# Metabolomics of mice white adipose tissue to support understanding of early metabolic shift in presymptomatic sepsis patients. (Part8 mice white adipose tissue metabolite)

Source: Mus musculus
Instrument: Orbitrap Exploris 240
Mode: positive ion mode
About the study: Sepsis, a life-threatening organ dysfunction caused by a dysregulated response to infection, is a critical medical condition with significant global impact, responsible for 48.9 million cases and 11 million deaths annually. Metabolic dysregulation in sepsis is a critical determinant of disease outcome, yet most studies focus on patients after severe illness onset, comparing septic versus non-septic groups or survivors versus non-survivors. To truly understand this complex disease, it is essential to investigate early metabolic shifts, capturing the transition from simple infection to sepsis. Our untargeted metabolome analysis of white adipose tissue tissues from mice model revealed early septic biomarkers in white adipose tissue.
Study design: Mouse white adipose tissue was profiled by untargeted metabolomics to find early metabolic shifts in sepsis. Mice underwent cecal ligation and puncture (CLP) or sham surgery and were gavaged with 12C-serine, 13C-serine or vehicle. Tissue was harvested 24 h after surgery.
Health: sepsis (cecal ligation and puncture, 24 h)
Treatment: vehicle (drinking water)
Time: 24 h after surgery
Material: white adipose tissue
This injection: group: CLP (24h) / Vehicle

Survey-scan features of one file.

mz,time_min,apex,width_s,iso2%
111.080,9.64,8.2e4,7,-
438.379,9.64,7.8e4,4,-
593.442,9.65,2.6e5,19,-
387.274,9.65,2.1e5,5,-
241.216,9.65,1.9e5,7,-
768.478,9.65,1.7e5,3,-
298.347,9.65,1.4e5,5,-
115.039,9.65,1.4e5,7,-
105.070,9.65,1.0e5,5,-
99.044,9.65,8.9e4,39,-
526.432,9.65,8.3e4,7,-
395.277,9.66,1.8e5,3,-
355.285,9.66,1.2e5,5,-
375.290,9.67,5.8e5,4,-
443.241,9.67,1.2e5,3,-
280.264,9.67,1.2e5,5,-
600.698,9.67,9.6e4,28,-
281.912,9.67,8.6e4,6,-
579.361,9.67,7.9e4,19,-
548.452,9.67,7.6e4,7,-
231.159,9.69,8.5e5,4,-
318.264,9.69,5.5e5,7,-
227.164,9.69,2.3e5,7,-
139.112,9.69,2.3e5,5,-
199.133,9.69,2.2e5,5,-
332.279,9.69,1.5e5,5,-
497.309,9.69,9.3e4,5,-
675.419,9.69,9.2e4,8,-
467.301,9.69,8.0e4,7,-
143.070,9.69,7.6e4,5,-
397.304,9.70,4.5e5,5,-
325.178,9.70,2.3e5,7,-
301.216,9.70,1.7e5,4,-
257.247,9.70,9.0e4,5,-
511.327,9.70,8.6e4,5,-
419.316,9.71,5.7e5,7,-
419.818,9.71,1.4e5,3,-
113.096,9.71,8.1e4,7,-
628.385,9.72,8.0e5,9,-
129.055,9.72,8.9e4,78,-
115.039,9.73,1.5e5,24,-
354.337,9.73,9.1e4,3,-
601.373,9.73,8.1e4,7,-
584.358,9.74,5.4e5,9,-
372.347,9.74,3.7e5,4,-
496.306,9.74,2.5e5,10,-
394.330,9.74,2.2e5,3,-
177.112,9.74,1.8e5,6,-
557.414,9.74,1.8e5,10,-
70.073,9.74,1.3e5,24,-
319.267,9.74,9.5e4,6,-
136.990,9.74,8.7e4,9,-
193.122,9.74,8.2e4,39,-
518.812,9.74,7.5e4,10,-
540.332,9.75,3.7e5,10,-
391.315,9.75,3.0e5,4,-
512.795,9.75,1.0e5,49,-
653.407,9.75,9.9e4,17,-
446.801,9.75,7.6e4,12,-
85.101,9.75,7.4e4,11,-
449.318,9.76,6.6e5,3,-
465.292,9.76,1.3e5,3,-
221.117,9.76,1.1e5,42,-
513.321,9.76,9.8e4,22,-
409.326,9.76,8.2e4,3,-
103.075,9.76,7.2e4,5,-
197.117,9.76,6.9e4,16,-
467.875,9.77,7.6e4,15,-
103.050,9.77,7.4e4,24,-
343.296,9.78,1.9e5,9,-
267.194,9.80,1.9e5,4,-
84.044,9.80,8.7e4,12,-
246.862,9.80,7.7e4,20,-
67.054,9.80,7.3e4,8,-
174.962,9.80,6.9e4,3,-
406.121,9.81,2.9e5,4,-
535.400,9.81,1.2e5,12,-
244.227,9.81,1.1e5,11,-
469.295,9.81,9.3e4,15,-
479.371,9.81,9.0e4,13,-
227.201,9.82,2.8e5,5,-
209.190,9.82,1.7e5,7,-
97.101,9.82,9.1e4,13,-
213.185,9.82,7.9e4,12,-
230.183,9.82,6.8e4,9,-
223.169,9.83,8.7e4,72,-
327.078,9.83,8.0e4,45,-
316.285,9.83,7.8e4,4,-
127.075,9.83,6.9e4,9,-
131.070,9.84,8.2e4,12,-
240.232,9.85,1.1e5,6,-
565.855,9.85,9.4e4,50,-
572.433,9.85,7.7e4,4,-
197.154,9.85,7.6e4,13,-
383.141,9.86,2.4e5,3,-
339.214,9.86,1.2e5,3,-
299.222,9.86,1.1e5,4,-
285.298,9.86,8.4e4,31,-
281.912,9.86,7.2e4,9,-
257.247,9.86,7.0e4,32,-
